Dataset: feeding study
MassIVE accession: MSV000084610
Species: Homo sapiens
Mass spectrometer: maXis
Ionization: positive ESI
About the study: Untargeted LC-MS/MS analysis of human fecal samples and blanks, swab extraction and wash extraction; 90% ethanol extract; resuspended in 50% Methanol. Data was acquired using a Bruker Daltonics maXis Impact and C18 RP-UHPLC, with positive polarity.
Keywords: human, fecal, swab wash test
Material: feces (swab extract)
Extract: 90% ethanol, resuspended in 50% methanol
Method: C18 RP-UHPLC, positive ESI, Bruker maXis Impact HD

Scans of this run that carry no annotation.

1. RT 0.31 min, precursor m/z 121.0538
65.039 : 18%
66.047 : 16%
71.034 : 3%
71.061 : 5%
73.037 : 3%
74.009 : 2%
77.038 : 2%
78.034 : 8%
79.018 : 3%
80.050 : 5%
82.037 : 2%
87.060 : 5%
89.071 : 10%
93.033 : 5%
94.041 : 100%
95.045 : 12%
97.012 : 8%
117.047 : 14%

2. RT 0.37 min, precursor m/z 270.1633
81.034 : 4%
82.065 : 3%
84.081 : 4%
99.091 : 6%
110.034 : 7%
110.070 : 4%
110.097 : 16%
119.034 : 3%
125.005 : 47%
131.064 : 59%
135.030 : 27%
136.062 : 32%
137.046 : 52%
138.049 : 3%
138.091 : 4%
152.057 : 100%
153.040 : 11%
153.060 : 10%

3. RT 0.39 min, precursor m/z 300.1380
81.033 : 9%
85.076 : 12%
86.096 : 7%
88.022 : 6%
95.049 : 4%
110.060 : 8%
110.095 : 7%
117.048 : 84%
118.051 : 3%
119.044 : 3%
124.076 : 9%
125.005 : 100%
126.010 : 10%
127.002 : 4%
132.102 : 4%
138.093 : 6%
153.037 : 16%
170.063 : 14%

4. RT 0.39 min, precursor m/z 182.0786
91.054 : 67%
94.064 : 7%
95.049 : 27%
107.050 : 10%
112.049 : 7%
119.049 : 31%
120.045 : 13%
123.044 : 24%
136.076 : 30%
137.045 : 8%
138.053 : 9%
140.047 : 12%
148.039 : 100%
155.056 : 10%
163.086 : 40%
165.041 : 13%
166.047 : 10%
167.044 : 50%

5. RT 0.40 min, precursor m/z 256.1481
70.066 : 12%
84.081 : 14%
85.078 : 10%
98.059 : 24%
117.048 : 56%
124.075 : 10%
125.006 : 69%
125.071 : 43%
127.020 : 12%
137.045 : 22%
138.047 : 21%
165.102 : 19%
167.118 : 94%
168.121 : 12%
170.063 : 10%
195.113 : 100%
196.116 : 15%
238.118 : 45%

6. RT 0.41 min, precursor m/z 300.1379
81.034 : 8%
84.081 : 4%
85.076 : 12%
88.022 : 4%
95.049 : 7%
110.060 : 8%
110.097 : 9%
117.048 : 99%
118.050 : 5%
124.075 : 12%
125.005 : 100%
126.009 : 8%
135.028 : 4%
136.062 : 5%
138.091 : 5%
152.056 : 4%
153.037 : 14%
170.063 : 12%

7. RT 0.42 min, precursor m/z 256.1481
70.066 : 15%
81.034 : 12%
84.081 : 18%
98.061 : 29%
113.072 : 12%
117.048 : 48%
125.006 : 58%
125.071 : 38%
136.098 : 12%
137.046 : 15%
153.036 : 13%
165.102 : 23%
167.118 : 88%
168.122 : 14%
177.101 : 11%
195.113 : 100%
238.118 : 61%
239.119 : 12%

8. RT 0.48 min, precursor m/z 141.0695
69.033 : 10%
73.042 : 6%
80.945 : 5%
81.034 : 6%
94.041 : 100%
95.043 : 9%
110.059 : 8%
111.067 : 6%
113.070 : 5%
125.048 : 5%
127.086 : 78%
128.088 : 8%

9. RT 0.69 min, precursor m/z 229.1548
70.067 : 33%
81.034 : 17%
84.081 : 17%
86.097 : 23%
94.041 : 26%
95.049 : 12%
97.068 : 8%
102.054 : 25%
107.082 : 10%
109.074 : 8%
111.045 : 14%
123.080 : 12%
125.005 : 100%
126.010 : 23%
131.058 : 8%
139.021 : 11%
179.081 : 7%
185.027 : 22%

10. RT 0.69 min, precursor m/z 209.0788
84.082 : 2%
94.041 : 6%
95.050 : 2%
105.069 : 2%
106.066 : 3%
108.081 : 2%
120.043 : 2%
121.077 : 4%
124.077 : 2%
128.048 : 2%
146.063 : 4%
149.108 : 100%
150.110 : 11%
151.039 : 2%
163.122 : 7%
191.118 : 14%
192.103 : 3%

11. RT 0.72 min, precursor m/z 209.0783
94.041 : 8%
105.034 : 3%
135.937 : 11%
136.113 : 2%
146.058 : 4%
149.108 : 100%
150.063 : 4%
150.112 : 14%
153.947 : 2%
158.970 : 2%
163.124 : 4%
164.110 : 3%
191.118 : 17%

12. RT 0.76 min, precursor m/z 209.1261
94.042 : 4%
134.083 : 2%
135.937 : 7%
149.108 : 100%
150.112 : 12%
153.948 : 3%
163.122 : 4%
164.112 : 3%
189.969 : 3%
191.118 : 15%
192.119 : 3%
209.127 : 12%

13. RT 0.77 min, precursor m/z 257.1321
84.080 : 7%
86.060 : 100%
87.064 : 4%
95.051 : 4%
98.060 : 4%
110.072 : 4%
112.047 : 5%
114.054 : 5%
123.082 : 5%
125.005 : 9%
125.069 : 5%
127.017 : 4%
135.081 : 4%
137.095 : 4%
148.111 : 8%
171.033 : 4%
195.113 : 20%
196.117 : 25%

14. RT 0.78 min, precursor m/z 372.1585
72.044 : 9%
84.044 : 19%
88.023 : 10%
102.055 : 19%
110.061 : 12%
112.038 : 7%
130.050 : 7%
130.086 : 6%
138.092 : 13%
155.082 : 94%
156.082 : 6%
170.062 : 20%
173.092 : 23%
183.075 : 22%
187.142 : 6%
187.176 : 7%
201.088 : 100%
202.087 : 7%

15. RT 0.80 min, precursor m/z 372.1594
72.045 : 9%
84.044 : 10%
88.022 : 12%
102.055 : 41%
110.062 : 9%
116.070 : 9%
130.051 : 10%
145.134 : 8%
155.081 : 100%
156.082 : 13%
157.060 : 6%
170.063 : 25%
173.091 : 27%
183.077 : 33%
187.143 : 7%
187.180 : 7%
201.087 : 83%
231.065 : 8%

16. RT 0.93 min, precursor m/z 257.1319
81.033 : 13%
83.049 : 53%
84.079 : 9%
86.061 : 89%
86.096 : 9%
89.070 : 18%
95.050 : 9%
107.085 : 8%
109.029 : 22%
110.030 : 9%
111.044 : 100%
118.034 : 11%
125.005 : 18%
125.024 : 8%
137.097 : 10%
139.077 : 11%
149.077 : 12%
196.114 : 9%

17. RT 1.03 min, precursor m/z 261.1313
84.045 : 10%
84.081 : 8%
86.097 : 4%
91.055 : 4%
95.086 : 4%
104.052 : 5%
111.046 : 4%
120.083 : 4%
121.101 : 4%
123.080 : 11%
125.004 : 4%
135.044 : 4%
137.096 : 5%
149.098 : 5%
173.094 : 5%
216.087 : 5%
259.112 : 5%
261.130 : 100%

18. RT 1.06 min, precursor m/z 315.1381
86.088 : 4%
91.053 : 5%
97.066 : 5%
98.059 : 13%
125.005 : 17%
125.027 : 4%
126.055 : 100%
127.058 : 8%
130.054 : 7%
132.081 : 4%
137.096 : 4%
143.045 : 4%
144.065 : 96%
170.062 : 4%
176.042 : 7%
177.112 : 4%
209.085 : 4%
213.104 : 4%

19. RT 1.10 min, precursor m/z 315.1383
86.096 : 4%
95.051 : 5%
98.062 : 7%
105.032 : 4%
110.071 : 21%
117.048 : 6%
123.082 : 5%
125.006 : 13%
126.056 : 72%
127.057 : 8%
130.048 : 6%
144.066 : 100%
149.060 : 6%
156.075 : 8%
173.130 : 6%
213.046 : 4%
229.159 : 5%
259.131 : 6%

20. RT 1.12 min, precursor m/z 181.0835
72.939 : 5%
77.040 : 6%
91.055 : 9%
97.970 : 6%
113.962 : 11%
115.006 : 4%
123.082 : 18%
136.076 : 100%
164.075 : 6%

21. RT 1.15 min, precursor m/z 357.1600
70.065 : 4%
84.047 : 4%
86.096 : 4%
88.024 : 5%
115.050 : 14%
116.072 : 6%
125.007 : 5%
127.051 : 36%
139.009 : 4%
155.045 : 51%
155.084 : 4%
169.094 : 4%
170.062 : 8%
183.099 : 6%
186.086 : 100%
187.087 : 6%
187.183 : 4%
227.104 : 5%

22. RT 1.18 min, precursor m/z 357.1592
84.080 : 4%
86.095 : 6%
88.021 : 7%
98.976 : 4%
107.087 : 4%
110.058 : 4%
115.050 : 17%
123.080 : 5%
125.005 : 4%
127.050 : 36%
129.100 : 4%
137.096 : 4%
155.045 : 35%
170.063 : 4%
185.090 : 4%
186.087 : 100%
187.091 : 8%
219.056 : 7%

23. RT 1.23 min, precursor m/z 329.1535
110.099 : 8%
111.042 : 11%
114.054 : 10%
123.044 : 7%
123.078 : 7%
125.004 : 20%
125.023 : 8%
130.032 : 33%
131.038 : 8%
140.072 : 66%
144.046 : 7%
158.028 : 30%
158.082 : 100%
160.098 : 9%
174.059 : 15%
186.148 : 11%
197.132 : 8%
327.176 : 8%

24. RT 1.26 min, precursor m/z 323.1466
83.085 : 3%
120.082 : 4%
123.080 : 5%
125.002 : 2%
126.093 : 2%
136.076 : 38%
137.082 : 4%
139.009 : 2%
140.071 : 3%
163.028 : 2%
163.086 : 4%
164.070 : 100%
165.073 : 8%
181.095 : 5%
182.081 : 15%
281.130 : 2%
321.167 : 3%
323.144 : 5%

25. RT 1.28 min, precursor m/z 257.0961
84.081 : 6%
85.077 : 7%
91.055 : 6%
97.027 : 7%
109.065 : 5%
121.101 : 11%
124.083 : 5%
125.024 : 100%
126.013 : 8%
137.096 : 7%
151.085 : 6%
163.103 : 5%
163.125 : 5%
165.100 : 6%
184.120 : 8%
187.028 : 5%
204.092 : 4%
241.097 : 5%

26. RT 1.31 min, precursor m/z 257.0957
84.084 : 5%
95.050 : 4%
96.079 : 4%
97.030 : 6%
123.080 : 16%
125.024 : 100%
126.028 : 5%
129.101 : 4%
132.073 : 5%
137.099 : 6%
138.059 : 5%
139.075 : 7%
147.074 : 5%
159.117 : 5%
167.093 : 5%
176.106 : 4%
218.935 : 6%
257.094 : 7%

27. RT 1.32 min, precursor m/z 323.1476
107.083 : 4%
110.097 : 4%
116.071 : 4%
120.082 : 5%
124.077 : 8%
125.006 : 10%
136.076 : 59%
137.083 : 5%
164.070 : 100%
165.075 : 6%
181.099 : 5%
182.081 : 13%
191.069 : 5%
212.026 : 4%
263.124 : 5%
263.161 : 5%
265.108 : 5%
323.144 : 7%

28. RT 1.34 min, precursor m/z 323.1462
123.080 : 11%
124.075 : 5%
125.006 : 5%
136.076 : 43%
150.057 : 4%
157.099 : 4%
163.087 : 4%
164.071 : 100%
165.075 : 12%
182.081 : 12%
187.088 : 6%
195.109 : 5%
258.027 : 5%
267.121 : 5%
303.156 : 4%
321.139 : 4%
321.178 : 4%
323.147 : 9%

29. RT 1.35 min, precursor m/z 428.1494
72.045 : 8%
74.061 : 8%
152.034 : 14%
155.081 : 23%
156.087 : 8%
173.093 : 7%
183.077 : 16%
194.046 : 38%
201.086 : 56%
211.068 : 9%
212.055 : 100%
214.061 : 9%
229.082 : 31%
230.086 : 7%
257.077 : 32%
267.119 : 9%
383.091 : 76%
385.096 : 10%

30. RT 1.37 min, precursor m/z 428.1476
152.036 : 43%
155.081 : 30%
166.051 : 6%
170.046 : 13%
173.094 : 13%
183.076 : 16%
194.044 : 48%
195.046 : 8%
201.086 : 47%
211.072 : 9%
212.056 : 93%
213.061 : 12%
229.081 : 49%
230.087 : 9%
237.117 : 7%
257.078 : 54%
383.093 : 100%
384.092 : 25%

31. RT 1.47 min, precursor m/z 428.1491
152.035 : 38%
155.081 : 32%
166.049 : 6%
170.045 : 9%
173.092 : 6%
183.079 : 13%
194.045 : 39%
201.087 : 27%
211.071 : 10%
212.056 : 100%
213.059 : 8%
229.081 : 31%
239.125 : 7%
257.077 : 35%
258.081 : 7%
267.124 : 8%
383.093 : 83%
384.094 : 10%

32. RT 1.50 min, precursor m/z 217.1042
117.068 : 6%
125.004 : 11%
143.071 : 6%
144.080 : 100%
145.083 : 9%
149.009 : 5%
155.059 : 5%
156.080 : 5%
217.105 : 13%

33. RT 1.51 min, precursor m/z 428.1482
152.034 : 32%
153.039 : 7%
155.081 : 23%
170.046 : 9%
173.092 : 13%
183.078 : 10%
193.064 : 8%
194.045 : 39%
201.086 : 44%
211.070 : 11%
212.056 : 100%
213.061 : 11%
229.082 : 43%
257.076 : 45%
258.078 : 8%
383.090 : 81%
384.090 : 10%
385.099 : 6%

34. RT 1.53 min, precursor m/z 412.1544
136.078 : 6%
137.058 : 7%
138.092 : 6%
140.069 : 8%
167.083 : 13%
181.058 : 7%
185.090 : 13%
193.057 : 6%
203.100 : 5%
213.086 : 11%
223.141 : 6%
229.074 : 5%
239.121 : 7%
241.081 : 100%
242.085 : 10%
261.084 : 5%
284.131 : 6%
367.097 : 8%

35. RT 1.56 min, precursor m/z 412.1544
125.004 : 5%
128.073 : 6%
135.113 : 5%
140.070 : 7%
153.037 : 5%
167.081 : 11%
170.099 : 6%
171.116 : 6%
185.092 : 17%
187.028 : 5%
223.094 : 9%
223.141 : 6%
227.126 : 6%
237.111 : 13%
241.082 : 100%
242.085 : 18%
283.141 : 5%
367.093 : 10%

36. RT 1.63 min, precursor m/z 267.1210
77.040 : 2%
84.081 : 5%
103.054 : 11%
105.069 : 4%
107.084 : 3%
109.063 : 2%
110.067 : 4%
111.044 : 3%
111.080 : 2%
120.041 : 2%
120.081 : 100%
121.084 : 14%
123.080 : 10%
125.004 : 2%
130.080 : 3%
209.078 : 8%
221.116 : 4%
267.122 : 4%

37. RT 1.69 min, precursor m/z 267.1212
77.040 : 4%
84.079 : 6%
95.083 : 3%
103.055 : 10%
109.064 : 7%
119.068 : 5%
119.084 : 6%
120.081 : 100%
121.084 : 10%
123.080 : 12%
125.005 : 4%
137.097 : 7%
163.113 : 4%
164.944 : 4%
169.086 : 4%
209.076 : 12%
211.094 : 7%
267.118 : 9%

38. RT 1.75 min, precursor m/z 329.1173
110.100 : 6%
123.080 : 8%
125.023 : 100%
126.029 : 5%
131.001 : 5%
139.073 : 5%
140.071 : 5%
145.096 : 10%
155.044 : 5%
158.079 : 5%
160.097 : 8%
161.077 : 10%
185.025 : 7%
233.011 : 11%
233.113 : 5%
243.075 : 11%
297.087 : 5%
329.119 : 22%

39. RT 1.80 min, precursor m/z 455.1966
113.073 : 13%
124.077 : 19%
125.005 : 40%
135.091 : 8%
138.091 : 22%
145.043 : 100%
153.037 : 9%
167.064 : 10%
170.064 : 18%
179.082 : 9%
222.126 : 12%
239.086 : 25%
254.097 : 45%
256.145 : 8%
284.144 : 33%
348.137 : 8%
349.201 : 9%
411.208 : 8%

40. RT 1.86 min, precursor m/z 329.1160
97.027 : 10%
121.102 : 7%
123.079 : 9%
125.023 : 100%
161.076 : 11%
162.012 : 24%
190.009 : 15%
217.043 : 7%
233.012 : 79%
234.020 : 22%
247.026 : 17%
259.091 : 8%
261.010 : 33%
264.984 : 10%
265.996 : 12%
271.077 : 10%
309.009 : 9%
329.119 : 17%

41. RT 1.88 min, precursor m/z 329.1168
97.028 : 9%
125.023 : 100%
126.026 : 10%
137.098 : 8%
162.011 : 45%
190.010 : 12%
204.021 : 10%
233.014 : 87%
234.017 : 18%
235.007 : 8%
247.030 : 27%
261.006 : 56%
262.012 : 9%
263.010 : 8%
264.985 : 27%
266.993 : 10%
309.010 : 16%
329.116 : 11%

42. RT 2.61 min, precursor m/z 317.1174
102.092 : 35%
114.000 : 12%
139.076 : 53%
150.091 : 73%
151.098 : 9%
156.049 : 16%
159.114 : 33%
169.060 : 32%
173.128 : 9%
186.075 : 22%
196.096 : 32%
200.076 : 46%
214.107 : 74%
215.108 : 9%
246.079 : 100%
247.082 : 12%
259.133 : 8%
271.112 : 9%

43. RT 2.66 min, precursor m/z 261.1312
70.066 : 9%
83.060 : 5%
84.082 : 10%
91.053 : 7%
95.052 : 5%
103.054 : 14%
108.082 : 5%
111.081 : 5%
116.071 : 14%
120.080 : 100%
123.081 : 8%
125.059 : 6%
126.091 : 7%
131.005 : 10%
202.079 : 6%
236.948 : 6%
259.116 : 14%
261.130 : 35%

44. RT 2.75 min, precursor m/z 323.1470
84.081 : 3%
125.005 : 2%
126.092 : 3%
136.076 : 50%
137.078 : 4%
153.140 : 2%
164.071 : 100%
165.074 : 10%
181.096 : 4%
182.081 : 12%
183.088 : 2%
296.197 : 2%
323.146 : 4%

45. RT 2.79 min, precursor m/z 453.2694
84.081 : 10%
129.104 : 16%
130.086 : 100%
131.090 : 10%
136.076 : 7%
147.113 : 86%
164.069 : 19%
165.074 : 6%
181.090 : 7%
211.100 : 6%
215.149 : 5%
267.117 : 16%
276.164 : 6%
285.073 : 5%
293.137 : 5%
295.154 : 9%
451.226 : 6%
453.269 : 6%

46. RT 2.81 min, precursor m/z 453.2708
84.080 : 26%
110.071 : 6%
129.102 : 11%
130.086 : 81%
131.089 : 6%
145.044 : 6%
146.165 : 6%
147.113 : 100%
148.112 : 10%
164.070 : 15%
182.079 : 8%
209.077 : 6%
251.130 : 6%
253.141 : 10%
267.122 : 11%
281.134 : 6%
380.150 : 6%
453.270 : 8%

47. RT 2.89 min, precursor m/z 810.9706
126.054 : 15%
128.070 : 27%
138.054 : 46%
146.082 : 11%
168.065 : 17%
170.080 : 64%
171.085 : 7%
186.077 : 6%
188.092 : 100%
189.095 : 8%
204.088 : 16%
218.065 : 29%
403.137 : 5%
405.147 : 6%
421.147 : 16%
423.161 : 7%
608.233 : 20%
610.242 : 6%

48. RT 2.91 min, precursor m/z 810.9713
126.055 : 13%
128.070 : 17%
138.055 : 39%
146.082 : 8%
168.065 : 22%
170.081 : 58%
171.085 : 9%
186.077 : 7%
188.092 : 100%
189.096 : 10%
200.056 : 9%
204.086 : 16%
218.067 : 26%
405.150 : 11%
419.004 : 27%
421.147 : 19%
608.229 : 22%
609.234 : 8%

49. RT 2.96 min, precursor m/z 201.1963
63.000 : 5%
81.032 : 10%
86.097 : 100%
92.992 : 5%
94.041 : 10%
123.078 : 7%
125.007 : 9%
126.008 : 5%
130.067 : 6%
132.962 : 4%
158.970 : 10%
165.028 : 5%
176.980 : 5%
184.165 : 5%

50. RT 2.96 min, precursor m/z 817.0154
221.019 : 12%
238.984 : 9%
240.983 : 6%
419.004 : 100%
420.007 : 13%
421.001 : 90%
422.004 : 11%
422.998 : 22%
424.005 : 3%

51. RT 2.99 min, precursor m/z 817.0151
221.018 : 10%
223.016 : 3%
238.984 : 10%
240.983 : 5%
419.003 : 100%
420.006 : 15%
421.001 : 94%
422.005 : 12%
422.998 : 22%
424.003 : 2%
424.997 : 2%

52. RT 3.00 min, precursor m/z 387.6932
72.080 : 11%
74.060 : 11%
86.096 : 9%
103.054 : 12%
110.071 : 46%
120.080 : 100%
130.085 : 10%
138.067 : 13%
156.076 : 9%
158.095 : 8%
166.101 : 8%
171.077 : 7%
176.106 : 17%
239.112 : 28%
240.120 : 10%
257.129 : 31%
268.115 : 11%
285.138 : 10%

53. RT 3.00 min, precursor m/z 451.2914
86.095 : 5%
116.069 : 2%
124.074 : 4%
128.107 : 30%
129.109 : 7%
130.087 : 10%
145.134 : 100%
146.138 : 12%
147.111 : 9%
164.070 : 3%
223.105 : 2%
237.161 : 2%
253.139 : 2%
269.131 : 3%
295.155 : 2%
449.203 : 5%

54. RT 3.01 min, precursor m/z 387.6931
72.081 : 8%
74.061 : 9%
103.053 : 13%
110.071 : 81%
120.080 : 100%
121.083 : 12%
128.107 : 19%
138.065 : 10%
156.074 : 10%
158.096 : 8%
169.097 : 7%
171.075 : 24%
176.107 : 26%
199.075 : 9%
212.120 : 12%
239.113 : 30%
257.125 : 30%
285.134 : 11%

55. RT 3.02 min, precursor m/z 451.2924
84.082 : 15%
86.097 : 9%
116.071 : 3%
125.006 : 4%
128.106 : 17%
129.105 : 4%
130.086 : 28%
145.134 : 100%
146.135 : 9%
147.113 : 26%
164.070 : 11%
182.083 : 2%
267.118 : 2%
279.134 : 6%
286.129 : 2%
449.205 : 4%
449.250 : 2%

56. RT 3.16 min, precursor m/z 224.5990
66.048 : 9%
91.054 : 23%
94.041 : 100%
103.054 : 14%
117.049 : 10%
118.041 : 8%
118.063 : 10%
119.050 : 12%
120.042 : 9%
125.005 : 15%
145.028 : 11%
147.057 : 11%
160.075 : 6%
177.101 : 12%
187.087 : 12%
203.081 : 11%
204.086 : 6%
205.098 : 25%

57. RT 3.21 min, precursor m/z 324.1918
83.085 : 3%
84.081 : 5%
120.081 : 4%
121.077 : 3%
124.077 : 3%
126.092 : 8%
132.077 : 4%
135.091 : 10%
137.074 : 3%
138.091 : 9%
155.082 : 6%
163.087 : 66%
164.090 : 9%
179.081 : 9%
181.097 : 100%
182.097 : 14%
194.117 : 5%
197.093 : 12%

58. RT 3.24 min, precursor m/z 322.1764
83.086 : 7%
84.082 : 7%
120.081 : 10%
126.092 : 10%
129.103 : 5%
135.092 : 9%
137.071 : 14%
139.089 : 4%
163.087 : 84%
164.071 : 6%
179.082 : 36%
181.097 : 100%
182.100 : 6%
197.092 : 87%
198.095 : 6%
277.152 : 5%
304.170 : 6%
322.176 : 22%

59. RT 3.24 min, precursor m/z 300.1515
84.081 : 18%
95.049 : 15%
110.065 : 10%
116.070 : 21%
125.005 : 24%
127.020 : 11%
129.105 : 11%
130.065 : 17%
132.080 : 41%
142.065 : 13%
142.124 : 14%
144.082 : 12%
144.099 : 13%
153.103 : 10%
159.092 : 100%
170.061 : 26%
178.123 : 58%
214.037 : 16%

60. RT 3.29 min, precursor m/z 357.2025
86.061 : 24%
88.076 : 28%
94.066 : 8%
110.068 : 9%
112.076 : 13%
124.076 : 9%
126.091 : 29%
127.040 : 9%
127.062 : 15%
128.070 : 18%
136.076 : 14%
154.086 : 19%
170.080 : 10%
196.096 : 28%
196.134 : 10%
212.128 : 10%
214.107 : 100%
232.119 : 16%

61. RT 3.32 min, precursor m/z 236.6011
79.054 : 35%
81.034 : 19%
81.070 : 17%
88.022 : 18%
94.042 : 46%
97.067 : 18%
103.032 : 21%
120.045 : 43%
124.076 : 16%
125.006 : 100%
125.060 : 35%
126.010 : 15%
130.056 : 23%
131.064 : 37%
153.056 : 15%
163.036 : 85%
180.049 : 16%
197.073 : 19%

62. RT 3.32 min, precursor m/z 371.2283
86.097 : 14%
89.060 : 34%
101.071 : 8%
125.006 : 5%
127.051 : 8%
129.066 : 12%
131.027 : 29%
133.085 : 21%
155.977 : 8%
173.985 : 7%
181.007 : 23%
196.147 : 12%
197.131 : 10%
199.018 : 100%
200.019 : 10%
202.065 : 61%
215.136 : 5%
242.991 : 14%

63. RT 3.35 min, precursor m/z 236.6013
79.053 : 16%
81.033 : 16%
94.041 : 24%
95.050 : 22%
97.065 : 23%
107.048 : 15%
110.060 : 17%
120.045 : 14%
123.079 : 12%
124.076 : 13%
125.005 : 100%
125.061 : 24%
129.049 : 14%
130.057 : 14%
131.065 : 25%
163.035 : 50%
170.061 : 11%
197.075 : 16%

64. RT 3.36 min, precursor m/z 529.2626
110.072 : 6%
126.092 : 5%
138.101 : 5%
199.119 : 6%
267.141 : 9%
283.157 : 10%
295.126 : 7%
311.134 : 10%
353.149 : 11%
372.184 : 7%
384.214 : 6%
398.167 : 25%
416.181 : 42%
417.177 : 8%
424.218 : 12%
485.278 : 7%
527.204 : 5%
529.263 : 100%

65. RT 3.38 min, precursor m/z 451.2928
86.098 : 8%
120.081 : 3%
126.090 : 3%
128.108 : 26%
129.108 : 4%
130.086 : 8%
145.134 : 100%
146.138 : 7%
147.114 : 10%
164.070 : 9%
186.114 : 5%
265.105 : 6%
267.122 : 11%
267.155 : 4%
307.129 : 4%
432.212 : 5%
435.222 : 6%
449.205 : 7%

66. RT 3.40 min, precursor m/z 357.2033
86.061 : 21%
88.076 : 36%
112.076 : 24%
124.077 : 8%
126.091 : 26%
136.076 : 9%
141.103 : 11%
154.086 : 13%
155.119 : 11%
168.104 : 9%
170.081 : 10%
194.119 : 11%
196.097 : 33%
200.137 : 11%
212.128 : 10%
214.108 : 100%
215.111 : 8%
232.119 : 41%

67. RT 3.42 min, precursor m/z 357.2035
86.060 : 16%
86.098 : 17%
88.076 : 32%
112.078 : 22%
126.091 : 24%
127.064 : 12%
128.072 : 13%
136.077 : 17%
141.103 : 18%
154.086 : 12%
155.117 : 22%
183.111 : 16%
196.099 : 37%
200.139 : 22%
212.130 : 19%
214.108 : 100%
215.111 : 16%
232.119 : 38%

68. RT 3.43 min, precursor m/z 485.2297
122.097 : 9%
180.103 : 48%
181.109 : 23%
182.117 : 23%
244.136 : 8%
294.150 : 18%
295.157 : 33%
296.165 : 10%
298.146 : 13%
316.180 : 14%
317.187 : 14%
350.200 : 12%
351.202 : 8%
363.209 : 18%
408.207 : 11%
423.229 : 100%
424.233 : 32%
483.260 : 7%

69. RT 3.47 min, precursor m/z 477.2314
86.097 : 9%
116.071 : 9%
120.081 : 12%
130.092 : 8%
136.076 : 19%
175.119 : 50%
180.104 : 9%
184.077 : 8%
215.138 : 18%
229.154 : 9%
234.113 : 9%
261.130 : 10%
272.119 : 12%
313.121 : 9%
330.146 : 19%
331.142 : 11%
334.131 : 9%
477.233 : 100%

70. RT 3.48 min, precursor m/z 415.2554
84.081 : 19%
86.096 : 10%
89.060 : 100%
90.060 : 6%
120.080 : 13%
124.075 : 9%
128.072 : 7%
129.102 : 16%
133.086 : 84%
134.090 : 9%
159.093 : 24%
166.087 : 6%
170.063 : 8%
173.131 : 8%
177.111 : 14%
202.110 : 7%
209.075 : 6%
226.122 : 7%

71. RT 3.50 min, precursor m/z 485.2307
138.092 : 11%
145.044 : 12%
180.103 : 34%
181.109 : 12%
182.118 : 11%
244.135 : 14%
294.151 : 21%
295.158 : 35%
296.163 : 14%
298.146 : 11%
316.179 : 11%
317.186 : 14%
350.200 : 20%
363.209 : 21%
408.206 : 17%
423.230 : 100%
424.233 : 31%
467.220 : 10%

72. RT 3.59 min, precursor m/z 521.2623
120.081 : 11%
126.092 : 17%
136.076 : 15%
153.056 : 50%
164.073 : 15%
170.065 : 15%
182.081 : 80%
208.061 : 17%
262.143 : 12%
273.127 : 14%
280.156 : 10%
302.105 : 15%
309.134 : 16%
316.121 : 26%
344.115 : 17%
362.126 : 34%
363.127 : 11%
521.260 : 100%

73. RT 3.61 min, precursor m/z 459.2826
84.081 : 11%
86.097 : 18%
89.060 : 100%
110.072 : 13%
113.069 : 8%
120.081 : 7%
126.092 : 16%
129.104 : 14%
130.087 : 8%
133.087 : 77%
136.075 : 7%
164.073 : 10%
177.110 : 10%
180.103 : 14%
182.082 : 11%
196.135 : 12%
229.154 : 8%
252.084 : 8%

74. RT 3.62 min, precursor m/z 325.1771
83.086 : 2%
122.061 : 2%
124.076 : 6%
126.092 : 3%
136.076 : 45%
137.080 : 4%
164.071 : 100%
165.075 : 9%
182.082 : 11%
